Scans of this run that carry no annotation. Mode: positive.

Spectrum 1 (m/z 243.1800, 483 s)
{91.052, 17%}
{105.069, 15%}
{117.071, 36%}
{119.087, 20%}
{131.087, 100%}
{133.104, 11%}
{145.101, 57%}
{159.116, 17%}
{161.138, 14%}
{173.133, 31%}

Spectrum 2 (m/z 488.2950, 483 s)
{83.084, 8%}
{100.112, 100%}
{149.027, 7%}
{207.065, 7%}
{295.075, 7%}
{295.193, 10%}
{340.160, 8%}
{447.214, 9%}
{452.327, 8%}
{470.312, 7%}

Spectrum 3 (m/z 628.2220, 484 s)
{149.022, 14%}
{180.103, 45%}
{207.067, 100%}
{208.071, 14%}
{238.144, 20%}
{256.153, 89%}
{256.169, 14%}
{355.085, 21%}
{414.122, 19%}
{628.220, 17%}

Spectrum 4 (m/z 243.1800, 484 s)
{91.055, 44%}
{105.070, 28%}
{117.066, 16%}
{117.074, 22%}
{129.068, 15%}
{131.086, 100%}
{133.102, 13%}
{145.102, 55%}
{159.117, 23%}
{173.133, 35%}

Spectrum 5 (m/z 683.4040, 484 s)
{369.173, 100%}
{370.178, 19%}
{371.176, 12%}

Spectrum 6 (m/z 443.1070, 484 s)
{189.055, 55%}
{247.096, 100%}
{248.099, 8%}

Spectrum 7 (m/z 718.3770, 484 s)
{353.199, 5%}
{533.173, 100%}
{534.180, 17%}
{674.395, 59%}
{674.421, 14%}
{675.401, 15%}
{718.386, 96%}

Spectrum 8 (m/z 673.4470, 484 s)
{207.067, 5%}
{257.132, 5%}
{265.110, 5%}
{337.230, 6%}
{337.244, 5%}
{353.201, 8%}
{359.217, 100%}
{360.217, 11%}
{360.232, 6%}
{673.445, 25%}

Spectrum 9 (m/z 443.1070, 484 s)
{149.027, 6%}
{189.055, 67%}
{190.062, 5%}
{247.097, 100%}
{248.101, 9%}

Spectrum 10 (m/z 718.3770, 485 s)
{265.110, 6%}
{353.201, 14%}
{404.130, 4%}
{533.173, 100%}
{534.177, 18%}
{674.398, 50%}
{675.396, 18%}
{675.423, 10%}
{718.384, 92%}

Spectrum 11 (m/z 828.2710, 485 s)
{149.022, 5%}
{207.066, 99%}
{208.068, 8%}
{265.107, 15%}
{413.123, 100%}
{414.120, 9%}
{414.136, 13%}
{471.170, 8%}
{793.238, 13%}
{794.220, 5%}

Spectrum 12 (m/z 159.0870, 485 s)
{105.072, 19%}
{115.056, 28%}
{119.080, 19%}
{119.091, 18%}
{127.054, 21%}
{128.062, 66%}
{129.069, 100%}
{129.077, 34%}
{130.074, 20%}
{144.093, 24%}

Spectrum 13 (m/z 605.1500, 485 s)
{149.024, 100%}
{189.052, 19%}
{193.047, 26%}
{193.059, 6%}
{207.065, 67%}
{341.066, 21%}
{399.110, 7%}
{414.136, 8%}
{547.134, 15%}
{605.157, 16%}

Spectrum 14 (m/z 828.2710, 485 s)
{149.025, 8%}
{207.066, 96%}
{208.076, 9%}
{265.108, 15%}
{413.125, 100%}
{414.119, 5%}
{414.133, 15%}
{471.164, 8%}
{793.243, 21%}
{794.247, 6%}

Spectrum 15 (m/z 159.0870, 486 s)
{91.054, 16%}
{105.069, 10%}
{115.055, 22%}
{128.061, 21%}
{128.070, 10%}
{129.070, 100%}
{130.071, 16%}
{131.088, 12%}
{143.087, 13%}
{144.098, 11%}

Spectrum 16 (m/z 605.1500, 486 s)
{121.029, 5%}
{149.024, 100%}
{150.028, 6%}
{189.055, 8%}
{193.048, 18%}
{193.057, 18%}
{207.065, 63%}
{247.097, 8%}
{341.068, 16%}
{547.131, 9%}

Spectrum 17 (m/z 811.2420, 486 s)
{149.028, 6%}
{155.068, 7%}
{207.067, 100%}
{208.066, 5%}
{208.078, 5%}
{241.108, 5%}
{265.107, 14%}
{413.122, 87%}
{414.126, 18%}
{793.231, 9%}

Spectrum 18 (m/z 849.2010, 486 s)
{103.093, 1%}
{207.068, 2%}
{245.023, 1%}
{556.373, 1%}
{614.074, 1%}
{641.681, 1%}
{685.212, 1%}
{831.199, 1%}
{831.428, 1%}
{849.200, 100%}

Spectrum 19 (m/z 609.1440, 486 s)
{207.063, 26%}
{207.075, 60%}
{229.043, 40%}
{229.053, 57%}
{247.095, 32%}
{265.107, 31%}
{395.074, 100%}
{493.157, 29%}
{581.177, 76%}
{592.386, 24%}

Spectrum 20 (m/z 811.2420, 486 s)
{149.024, 18%}
{155.071, 11%}
{207.065, 86%}
{208.069, 9%}
{241.111, 6%}
{265.106, 24%}
{413.123, 100%}
{414.128, 16%}
{569.166, 6%}
{793.225, 9%}

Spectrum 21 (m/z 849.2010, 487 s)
{133.087, 1%}
{469.080, 1%}
{469.097, 1%}
{625.133, 1%}
{681.379, 1%}
{750.426, 1%}
{751.198, 1%}
{831.290, 1%}
{831.350, 1%}
{849.201, 100%}

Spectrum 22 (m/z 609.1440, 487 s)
{149.026, 25%}
{207.071, 65%}
{208.070, 25%}
{229.044, 69%}
{229.057, 100%}
{247.099, 63%}
{395.071, 83%}
{395.083, 37%}
{453.109, 32%}
{581.178, 27%}

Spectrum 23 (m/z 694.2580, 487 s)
{171.066, 5%}
{265.108, 14%}
{355.086, 5%}
{413.123, 12%}
{471.164, 100%}
{472.172, 19%}
{601.194, 12%}
{602.199, 6%}
{659.243, 12%}

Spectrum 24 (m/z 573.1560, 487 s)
{149.028, 22%}
{207.068, 41%}
{208.079, 11%}
{229.047, 100%}
{230.053, 17%}
{265.102, 19%}
{265.120, 10%}
{367.115, 9%}
{473.182, 10%}
{555.193, 9%}

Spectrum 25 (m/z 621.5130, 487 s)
{149.020, 15%}
{149.028, 21%}
{193.052, 15%}
{207.062, 12%}
{207.072, 14%}
{251.090, 21%}
{293.255, 11%}
{603.515, 100%}
{603.537, 60%}
{604.527, 45%}

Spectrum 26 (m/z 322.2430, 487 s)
{93.071, 32%}
{109.103, 24%}
{112.040, 33%}
{124.071, 23%}
{131.090, 38%}
{133.099, 22%}
{137.099, 28%}
{208.184, 31%}
{305.172, 28%}
{322.244, 100%}

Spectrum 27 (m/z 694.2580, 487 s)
{171.066, 8%}
{207.067, 7%}
{265.110, 22%}
{413.125, 18%}
{471.166, 100%}
{472.172, 23%}
{601.196, 14%}
{602.201, 5%}
{659.236, 12%}
{694.256, 10%}

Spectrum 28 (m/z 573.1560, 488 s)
{149.025, 22%}
{207.064, 79%}
{207.076, 20%}
{229.049, 100%}
{247.090, 20%}
{265.109, 21%}
{265.119, 19%}
{473.273, 17%}
{500.286, 16%}
{556.353, 16%}

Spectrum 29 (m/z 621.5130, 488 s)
{100.116, 10%}
{207.067, 26%}
{265.109, 7%}
{294.241, 7%}
{453.114, 7%}
{479.159, 7%}
{603.522, 100%}
{604.520, 36%}
{604.539, 13%}
{605.160, 7%}

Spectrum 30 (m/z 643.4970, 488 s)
{207.068, 86%}
{215.036, 21%}
{229.046, 72%}
{251.087, 25%}
{265.106, 100%}
{346.264, 30%}
{413.118, 26%}
{457.152, 20%}
{572.660, 24%}
{625.273, 22%}

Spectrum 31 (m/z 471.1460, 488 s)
{149.024, 95%}
{189.048, 23%}
{189.057, 59%}
{207.067, 100%}
{247.101, 20%}
{247.130, 30%}
{265.110, 30%}
{297.038, 95%}
{298.043, 18%}
{355.084, 67%}

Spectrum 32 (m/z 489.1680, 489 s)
{100.113, 25%}
{135.084, 13%}
{137.138, 12%}
{273.213, 15%}
{375.305, 21%}
{443.184, 100%}
{443.206, 16%}
{444.196, 11%}
{472.274, 15%}
{472.359, 18%}

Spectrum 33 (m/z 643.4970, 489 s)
{157.050, 28%}
{207.060, 66%}
{207.071, 100%}
{229.048, 74%}
{265.113, 79%}
{329.123, 33%}
{555.708, 34%}
{598.297, 49%}
{602.340, 31%}
{607.389, 27%}

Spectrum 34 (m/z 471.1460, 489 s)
{149.024, 100%}
{149.034, 15%}
{189.055, 82%}
{207.067, 100%}
{247.125, 18%}
{247.138, 30%}
{265.108, 15%}
{297.042, 84%}
{355.084, 50%}
{453.192, 24%}

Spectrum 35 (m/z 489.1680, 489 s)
{100.114, 48%}
{104.109, 39%}
{207.059, 37%}
{265.114, 32%}
{353.206, 29%}
{375.305, 100%}
{407.210, 32%}
{443.190, 73%}
{444.194, 32%}
{472.348, 31%}

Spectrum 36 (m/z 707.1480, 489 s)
{179.031, 100%}
{179.043, 28%}
{207.065, 16%}
{229.047, 33%}
{363.108, 48%}
{385.086, 28%}
{385.101, 21%}
{393.158, 28%}
{591.154, 60%}
{592.147, 14%}

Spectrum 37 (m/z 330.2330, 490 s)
{88.042, 100%}
{143.081, 26%}
{163.118, 18%}
{174.100, 20%}
{178.132, 55%}
{206.127, 34%}
{270.243, 88%}
{284.260, 71%}
{284.276, 16%}
{330.235, 61%}

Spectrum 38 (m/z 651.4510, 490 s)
{337.223, 100%}
{338.226, 21%}

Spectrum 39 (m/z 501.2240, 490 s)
{149.027, 16%}
{189.016, 37%}
{189.057, 4%}
{195.099, 19%}
{207.067, 12%}
{235.129, 9%}
{235.144, 7%}
{335.221, 100%}
{336.227, 18%}

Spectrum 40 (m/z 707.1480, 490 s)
{149.026, 20%}
{179.031, 100%}
{179.043, 28%}
{207.067, 30%}
{229.048, 23%}
{363.108, 40%}
{385.088, 26%}
{591.147, 71%}
{591.173, 24%}
{609.166, 31%}

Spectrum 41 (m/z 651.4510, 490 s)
{337.223, 100%}
{338.225, 23%}

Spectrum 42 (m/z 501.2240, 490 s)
{149.023, 26%}
{189.018, 35%}
{195.095, 12%}
{207.065, 10%}
{235.124, 6%}
{235.137, 7%}
{335.219, 100%}
{336.220, 17%}
{336.236, 7%}
{473.220, 5%}

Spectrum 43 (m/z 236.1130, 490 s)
{207.107, 5%}
{208.114, 20%}
{220.117, 11%}
{221.121, 100%}
{222.123, 12%}

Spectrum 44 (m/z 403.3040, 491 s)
{165.055, 8%}
{189.088, 8%}
{221.119, 7%}
{275.252, 7%}
{303.243, 80%}
{304.246, 14%}
{321.244, 38%}
{321.254, 100%}
{322.259, 13%}
{386.273, 8%}

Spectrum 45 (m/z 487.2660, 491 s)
{100.113, 100%}
{121.101, 14%}
{149.025, 11%}
{238.175, 11%}
{321.145, 26%}
{322.155, 12%}
{325.224, 11%}
{339.163, 19%}
{428.250, 15%}
{447.220, 11%}

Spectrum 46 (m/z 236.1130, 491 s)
{206.092, 6%}
{207.105, 6%}
{208.114, 23%}
{220.119, 6%}
{221.121, 100%}
{222.124, 11%}
{222.137, 4%}

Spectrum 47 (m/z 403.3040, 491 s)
{189.090, 9%}
{221.131, 18%}
{241.164, 10%}
{249.112, 21%}
{279.090, 8%}
{303.249, 52%}
{304.253, 10%}
{321.255, 100%}
{322.262, 30%}
{340.700, 8%}

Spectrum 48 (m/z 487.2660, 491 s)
{83.087, 9%}
{100.113, 100%}
{135.081, 10%}
{151.090, 8%}
{225.011, 13%}
{245.150, 10%}
{246.144, 9%}
{339.152, 8%}
{406.317, 11%}
{470.344, 10%}

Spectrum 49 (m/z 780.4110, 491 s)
{247.106, 61%}
{392.161, 32%}
{503.232, 38%}
{511.218, 65%}
{529.231, 55%}
{530.228, 45%}
{598.654, 43%}
{719.920, 30%}
{762.400, 33%}
{780.401, 100%}

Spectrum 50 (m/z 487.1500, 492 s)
{100.109, 56%}
{100.118, 100%}
{207.067, 30%}
{265.121, 30%}
{321.144, 94%}
{339.154, 26%}
{359.179, 26%}
{367.120, 30%}
{388.285, 31%}
{416.275, 28%}

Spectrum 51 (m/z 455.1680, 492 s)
{118.065, 36%}
{120.081, 17%}
{146.061, 100%}
{177.138, 16%}
{236.109, 17%}
{273.091, 59%}
{274.093, 17%}
{274.117, 23%}
{292.131, 40%}
{347.137, 16%}

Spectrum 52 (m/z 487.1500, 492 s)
{83.085, 16%}
{100.111, 100%}
{149.125, 18%}
{315.125, 25%}
{368.122, 14%}
{368.333, 16%}
{385.156, 15%}
{429.191, 16%}
{429.223, 18%}
{441.167, 17%}

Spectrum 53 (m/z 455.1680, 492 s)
{118.067, 49%}
{146.061, 100%}
{163.085, 14%}
{177.137, 16%}
{177.147, 27%}
{265.093, 13%}
{273.088, 42%}
{273.098, 14%}
{292.129, 31%}
{293.116, 24%}

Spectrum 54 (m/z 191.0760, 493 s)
{91.054, 100%}
{93.068, 25%}
{103.052, 24%}
{105.069, 87%}
{107.084, 39%}
{129.070, 25%}
{135.081, 41%}
{151.054, 29%}
{164.065, 28%}
{191.078, 51%}

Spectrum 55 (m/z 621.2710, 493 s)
{207.075, 38%}
{265.113, 100%}
{421.115, 30%}
{421.679, 59%}
{479.149, 87%}
{479.165, 54%}
{480.155, 38%}
{483.275, 30%}
{513.950, 38%}
{603.282, 30%}

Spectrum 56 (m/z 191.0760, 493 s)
{91.056, 76%}
{93.068, 41%}
{105.071, 75%}
{107.084, 56%}
{107.091, 37%}
{115.055, 39%}
{116.062, 28%}
{128.064, 41%}
{151.054, 100%}
{191.079, 64%}

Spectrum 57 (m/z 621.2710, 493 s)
{105.074, 28%}
{207.067, 100%}
{208.068, 25%}
{265.108, 79%}
{285.140, 29%}
{440.261, 38%}
{479.148, 82%}
{523.165, 48%}
{603.384, 26%}
{613.327, 28%}

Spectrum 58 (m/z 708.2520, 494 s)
{265.102, 8%}
{265.112, 6%}
{511.154, 5%}
{537.175, 10%}
{538.188, 6%}
{609.157, 100%}
{610.149, 16%}
{610.173, 13%}
{690.247, 5%}

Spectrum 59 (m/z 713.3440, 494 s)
{136.076, 10%}
{146.060, 24%}
{224.164, 13%}
{281.132, 20%}
{309.125, 100%}
{310.129, 12%}
{345.145, 13%}
{371.129, 15%}
{490.198, 46%}
{713.353, 17%}

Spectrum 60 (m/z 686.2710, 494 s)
{207.066, 52%}
{228.164, 30%}
{247.101, 26%}
{256.155, 64%}
{265.109, 100%}
{413.125, 76%}
{471.167, 67%}
{472.167, 28%}
{668.278, 27%}
{686.278, 34%}

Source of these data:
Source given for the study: cover crops
Preparation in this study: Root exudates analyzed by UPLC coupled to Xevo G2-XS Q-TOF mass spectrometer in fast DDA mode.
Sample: material: root exudate
Title: CoverCrop RootExudates LCMS/MS DDA
Keywords: cover crops
